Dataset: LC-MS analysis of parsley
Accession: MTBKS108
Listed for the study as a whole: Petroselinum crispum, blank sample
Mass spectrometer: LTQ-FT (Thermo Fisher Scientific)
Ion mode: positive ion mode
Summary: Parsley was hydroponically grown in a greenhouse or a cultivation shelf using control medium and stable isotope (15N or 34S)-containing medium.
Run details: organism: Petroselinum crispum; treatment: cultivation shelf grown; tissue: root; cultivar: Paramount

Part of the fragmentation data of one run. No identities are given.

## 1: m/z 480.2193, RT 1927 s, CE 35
(395.253 100);(377.245 50);(248.216 10);(333.112 5)

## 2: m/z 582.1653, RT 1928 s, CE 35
(353.128 100);(249.168 86);(231.151 53);(207.080 43);(389.141 38);(335.140 33)
(407.190 29);(563.415 28);(406.424 24);(388.423 24);(371.018 18);(189.009 17)
(442.208 17);(449.106 16);(365.270 15);(419.195 12);(405.221 11);(426.306 9)
(305.050 9);(261.109 9);(203.009 8);(511.185 7);(450.352 7);(341.045 7)
(424.134 6);(323.253 6);(324.245 5);(538.471 5);(347.069 5);(165.098 5)
(317.248 5);(417.199 5);(546.484 5);(517.277 4)

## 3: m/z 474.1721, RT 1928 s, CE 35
(327.182 100);(345.160 26);(456.142 20)

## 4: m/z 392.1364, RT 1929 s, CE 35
(212.054 100);(230.090 87);(148.954 25);(374.172 20);(165.975 14);(166.949 10)
(356.272 7);(141.027 7);(184.010 6);(279.156 6);(347.212 5);(234.218 5)

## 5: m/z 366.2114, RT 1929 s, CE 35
(331.019 100);(348.901 47);(348.107 45);(151.055 41);(330.208 32);(313.144 29)
(168.906 20);(190.861 18);(162.831 16);(133.149 15);(357.047 9);(204.074 8)
(282.176 8);(186.064 6);(198.182 6);(311.959 6);(234.064 6);(325.164 5)
(168.176 5);(306.072 4)

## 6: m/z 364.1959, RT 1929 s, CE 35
(167.109 100);(184.954 72);(347.143 29);(346.187 21);(139.107 18);(121.071 17)
(287.005 7);(149.082 7);(320.362 5);(124.958 5);(355.143 5);(245.141 5)
(311.117 4)

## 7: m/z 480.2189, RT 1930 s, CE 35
(395.155 100);(377.272 50);(248.242 10);(333.219 5)

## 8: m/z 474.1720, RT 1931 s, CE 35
(327.182 100);(345.141 29);(456.300 17)

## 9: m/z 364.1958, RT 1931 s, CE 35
(167.057 100);(184.998 78);(139.083 32);(120.970 16);(347.115 16);(346.237 14)
(354.847 7);(311.182 6);(149.089 5);(282.981 5);(352.113 5)

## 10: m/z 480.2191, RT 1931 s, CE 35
(395.150 100);(377.364 52);(248.207 10)

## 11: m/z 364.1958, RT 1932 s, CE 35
(330.973 100);(348.249 61);(348.918 37);(151.028 36);(169.065 25);(313.052 25)
(330.010 14);(191.010 14);(162.938 10);(186.191 10);(284.986 7);(133.105 7)
(184.999 7);(354.342 6);(357.397 6);(168.091 6);(277.077 6);(204.101 6)
(281.742 5)

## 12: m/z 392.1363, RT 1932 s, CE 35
(212.033 100);(230.003 83);(148.942 38);(374.142 21);(234.177 18);(167.060 16)
(278.949 13);(166.033 11);(347.245 10);(183.958 8);(356.112 7);(141.020 5)
(326.167 4);(236.125 4)

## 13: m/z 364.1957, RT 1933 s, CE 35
(167.015 100);(185.012 82);(139.039 24);(346.230 19);(120.998 18);(347.159 12)
(355.371 11);(328.150 5);(149.026 5);(202.131 5);(345.331 5);(329.192 4)

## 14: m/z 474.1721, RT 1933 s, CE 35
(327.188 100);(345.231 31);(456.215 18)

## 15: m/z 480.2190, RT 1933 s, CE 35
(395.163 100);(377.371 56);(248.231 11);(333.228 5)

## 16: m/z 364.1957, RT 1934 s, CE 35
(331.000 100);(168.803 36);(330.143 26);(151.073 26);(162.959 26);(312.803 21)
(133.024 13);(190.796 12);(186.085 8);(197.964 7);(357.000 6);(320.247 6)
(139.087 5);(306.161 5);(282.131 5);(292.086 5);(185.045 5);(360.018 4)

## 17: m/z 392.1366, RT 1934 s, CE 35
(212.105 100);(229.987 76);(149.011 50);(234.203 43);(167.017 31);(374.285 29)
(279.019 19);(166.044 12);(356.297 10);(348.238 9);(184.098 9);(373.151 8)
(347.357 6);(236.124 5);(271.281 4)

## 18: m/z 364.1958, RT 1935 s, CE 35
(167.035 100);(185.051 91);(138.973 21);(347.127 20);(121.103 18);(346.324 12)
(355.381 8);(245.090 7);(287.143 6);(329.236 6);(328.350 6);(311.224 5)
(283.075 5)

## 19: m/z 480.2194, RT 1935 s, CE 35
(395.201 100);(377.306 51);(248.217 9);(333.083 6)

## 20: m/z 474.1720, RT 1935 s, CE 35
(327.171 100);(345.204 28);(456.216 22)

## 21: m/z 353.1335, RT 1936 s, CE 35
(335.184 100);(336.161 15)

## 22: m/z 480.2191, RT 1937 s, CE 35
(395.173 100);(377.283 61);(248.229 10);(333.295 5)

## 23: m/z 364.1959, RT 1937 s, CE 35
(167.103 100);(185.063 79);(346.179 26);(139.149 24);(287.245 13);(121.136 13)
(347.108 13);(311.239 11);(345.349 10);(217.016 5);(245.162 4);(317.254 4)
(355.137 4);(293.262 4)

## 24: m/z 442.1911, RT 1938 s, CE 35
(338.977 100);(321.003 97);(338.371 28);(320.301 26);(249.060 19);(424.250 17)
(162.996 17);(250.146 9);(303.011 8);(251.214 8);(145.070 7);(423.406 6)
(356.066 6)

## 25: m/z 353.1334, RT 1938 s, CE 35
(335.146 100);(336.095 15)

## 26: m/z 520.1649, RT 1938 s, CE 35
(320.854 100);(338.919 51);(309.104 41);(323.050 33);(484.872 29);(502.819 13)
(502.180 12);(147.022 12);(163.104 11);(164.949 11);(308.365 10);(391.230 7)
(158.923 6);(344.163 5);(302.861 5);(501.435 4)

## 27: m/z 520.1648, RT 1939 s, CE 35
(320.849 100);(309.021 69);(339.044 62);(484.803 59);(502.497 45);(162.992 26)
(323.167 25);(165.039 20);(147.011 19);(356.005 16);(302.924 14);(338.166 12)
(390.984 12);(501.295 7);(326.728 7);(351.201 5);(344.037 5);(389.375 4)

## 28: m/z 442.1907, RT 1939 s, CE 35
(338.930 100);(321.040 81);(320.391 21);(249.045 15);(162.964 13);(338.211 9)
(251.212 9);(424.303 8);(250.195 8);(144.964 7);(356.072 6);(423.336 5)
(213.154 4);(406.500 4)

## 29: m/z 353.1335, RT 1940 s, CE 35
(335.183 100);(336.191 16)

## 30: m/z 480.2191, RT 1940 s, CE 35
(395.176 100);(377.337 54);(248.180 12);(462.006 5);(333.274 4)

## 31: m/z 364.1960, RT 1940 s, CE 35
(167.091 100);(184.965 93);(346.111 65);(121.076 24);(139.035 21);(347.049 21)
(345.218 18);(355.258 11);(131.113 10);(320.143 8);(317.077 7);(310.998 7)
(318.192 7);(278.287 6);(329.272 6);(260.015 6);(232.186 6);(248.103 6)
(328.288 5);(245.202 5);(293.248 5);(355.867 5);(301.350 5);(247.036 4)

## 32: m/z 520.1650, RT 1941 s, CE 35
(338.943 100);(321.107 69);(308.956 64);(484.874 58);(323.057 51);(502.853 36)
(502.173 32);(147.047 27);(162.929 25);(165.024 21);(356.261 19);(326.819 10)
(302.982 9);(355.221 8);(484.067 8);(344.287 7);(158.946 5);(457.380 5)
(308.281 5);(305.320 5)

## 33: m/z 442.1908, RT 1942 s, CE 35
(339.063 100);(320.890 75);(338.360 21);(162.912 12);(249.109 11);(320.165 9)
(250.143 7);(251.161 7);(424.242 6);(303.039 5);(145.007 4)

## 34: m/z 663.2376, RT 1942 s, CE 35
(525.358 100);(249.139 9);(526.370 6);(495.360 4)

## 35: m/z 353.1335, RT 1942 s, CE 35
(335.137 100);(336.142 17)

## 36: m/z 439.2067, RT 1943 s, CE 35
(249.133 100);(250.170 11)

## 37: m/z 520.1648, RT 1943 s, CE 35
(320.948 100);(338.805 84);(484.960 47);(323.060 40);(309.231 30);(146.961 30)
(501.857 24);(162.998 22);(165.110 14);(320.007 12);(326.651 9);(391.301 8)
(389.189 7);(356.137 7);(158.970 6);(484.107 6);(503.268 5);(344.062 5)
(351.189 5);(467.016 4);(490.331 4)

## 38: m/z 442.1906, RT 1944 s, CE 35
(339.073 100);(320.976 64);(320.199 11);(249.181 9);(162.965 8);(424.334 8)
(145.010 5);(302.954 4);(251.189 4)

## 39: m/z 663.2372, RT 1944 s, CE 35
(525.321 100);(249.144 6);(526.435 5)

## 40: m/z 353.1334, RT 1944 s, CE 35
(335.145 100);(336.228 17)
